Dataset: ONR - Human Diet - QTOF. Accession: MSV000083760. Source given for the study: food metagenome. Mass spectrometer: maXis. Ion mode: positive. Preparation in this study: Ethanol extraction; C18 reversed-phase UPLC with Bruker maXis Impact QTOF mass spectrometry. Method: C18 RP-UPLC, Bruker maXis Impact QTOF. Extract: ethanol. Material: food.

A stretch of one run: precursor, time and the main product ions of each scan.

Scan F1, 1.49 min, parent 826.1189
strong (>30%): 622.029 188.070
medium (5-30%): 623.031 205.097 203.052
weak (<5%): 644.013 203.139 189.074

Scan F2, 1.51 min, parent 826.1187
strong (>30%): 622.029 188.071
medium (5-30%): 623.031 205.097
weak (<5%): 624.033 206.102 203.053 189.074 146.058

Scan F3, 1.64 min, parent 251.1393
strong (>30%): 163.038
medium (5-30%): 195.065 164.040 151.039 145.030 135.042 129.102 117.032
weak (<5%): 115.088 84.082

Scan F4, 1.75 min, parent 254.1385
strong (>30%): 195.065 151.041
medium (5-30%): 196.069 152.056 135.027
weak (<5%): 107.047 84.082

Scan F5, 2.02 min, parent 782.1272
strong (>30%): 144.081
medium (5-30%): 622.031 161.106 145.084
weak (<5%): 162.111

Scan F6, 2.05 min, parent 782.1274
strong (>30%): 144.081
medium (5-30%): 622.031 161.108 145.085
weak (<5%): 644.009 162.110 159.063

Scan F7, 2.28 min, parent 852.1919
strong (>30%): 622.029 231.170
medium (5-30%): 644.016 623.032 232.174 229.156 135.000 132.103
weak (<5%): 231.084 72.081

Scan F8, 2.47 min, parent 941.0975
strong (>30%): 644.012 320.078
medium (5-30%): 645.011 322.075 321.076 135.002
weak (<5%): 322.935

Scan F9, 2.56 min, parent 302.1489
strong (>30%): 275.091 261.077 225.075 217.051 181.050 129.027
medium (5-30%): 246.051 211.059 173.052 122.018

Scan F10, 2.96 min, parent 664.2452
strong (>30%): 664.245 622.028
medium (5-30%): 623.031 502.195 220.120
weak (<5%): 539.997 503.197 356.711

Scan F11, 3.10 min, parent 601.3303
strong (>30%): 601.331 598.295
medium (5-30%): 599.297 486.241 468.225 375.234 286.151 258.110 228.098 114.055

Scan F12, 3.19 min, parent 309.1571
strong (>30%): 275.091 225.076 181.050 129.026
medium (5-30%): 276.095 260.068 242.057 231.065 173.052 151.039

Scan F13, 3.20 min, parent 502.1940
strong (>30%): 502.193 220.119 202.109
medium (5-30%): 221.122 160.062
weak (<5%): 309.157 275.091 203.112 161.065 121.029

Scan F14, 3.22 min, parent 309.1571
strong (>30%): 275.091 231.065 225.076 181.050 129.026
medium (5-30%): 276.095 260.068 242.057 173.052 151.039

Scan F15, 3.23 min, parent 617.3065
strong (>30%): 558.233 558.017 540.006 309.157
medium (5-30%): 559.236 477.989 475.993 427.140 275.093 225.076

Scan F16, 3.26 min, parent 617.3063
strong (>30%): 558.016 540.006 477.990 309.157
medium (5-30%): 558.233 475.994 455.988 393.970 275.092 225.075

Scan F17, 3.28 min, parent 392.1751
strong (>30%): 312.217 253.145
medium (5-30%): 313.220 254.146 245.114 235.134 191.107 149.096 120.080
weak (<5%): 294.207

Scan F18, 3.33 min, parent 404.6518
strong (>30%): 133.043
medium (5-30%): 383.112 319.082 275.092 231.066 225.075 181.049 162.021 134.046 86.096

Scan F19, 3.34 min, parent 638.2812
strong (>30%): 221.082
medium (5-30%): 638.284 580.209 579.209 222.084
weak (<5%): 635.302 425.251 223.088 177.054

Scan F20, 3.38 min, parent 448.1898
strong (>30%): 419.154 418.652 287.055 220.119 148.062
medium (5-30%): 419.656 382.172 225.075 202.109 160.061

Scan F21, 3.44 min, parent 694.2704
strong (>30%): 694.271 636.200 635.198
medium (5-30%): 637.203 474.149 473.144
weak (<5%): 617.185 427.139 383.111

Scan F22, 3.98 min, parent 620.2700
strong (>30%): 561.196 540.006 381.134
medium (5-30%): 620.269 562.199 558.017 477.989 475.994 393.971 382.137

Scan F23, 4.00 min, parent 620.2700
strong (>30%): 561.196 558.017 540.006 477.990 381.134
medium (5-30%): 475.994 455.986 413.977 393.972 382.138

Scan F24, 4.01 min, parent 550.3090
strong (>30%): 548.355 401.288
medium (5-30%): 402.291 305.163 253.166 227.176 201.123 199.181 175.118 86.097

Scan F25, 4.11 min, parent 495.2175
strong (>30%): 221.081
medium (5-30%): 473.145 465.682 436.144 427.139 275.093 222.084 177.055 147.044 145.029

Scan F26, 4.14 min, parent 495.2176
strong (>30%): 221.081
medium (5-30%): 473.144 465.681 436.144 427.138 275.090 222.084 177.055 147.044 145.028

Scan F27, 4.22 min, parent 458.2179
strong (>30%): 382.138 381.134 369.133
medium (5-30%): 400.146 399.144 370.139 366.109 309.113 294.090 277.086

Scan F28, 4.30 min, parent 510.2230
strong (>30%): 251.092
medium (5-30%): 480.682 473.145 451.149 427.139 275.091 252.095 207.064 175.038 147.043

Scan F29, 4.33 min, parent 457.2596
strong (>30%): 251.091
medium (5-30%): 447.230 400.718 381.133 348.190 252.094 229.155 226.120 175.040 86.098

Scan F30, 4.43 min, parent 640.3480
strong (>30%): 613.832 613.333 598.827 598.328 303.170 293.186 263.176 216.123 180.102 150.091
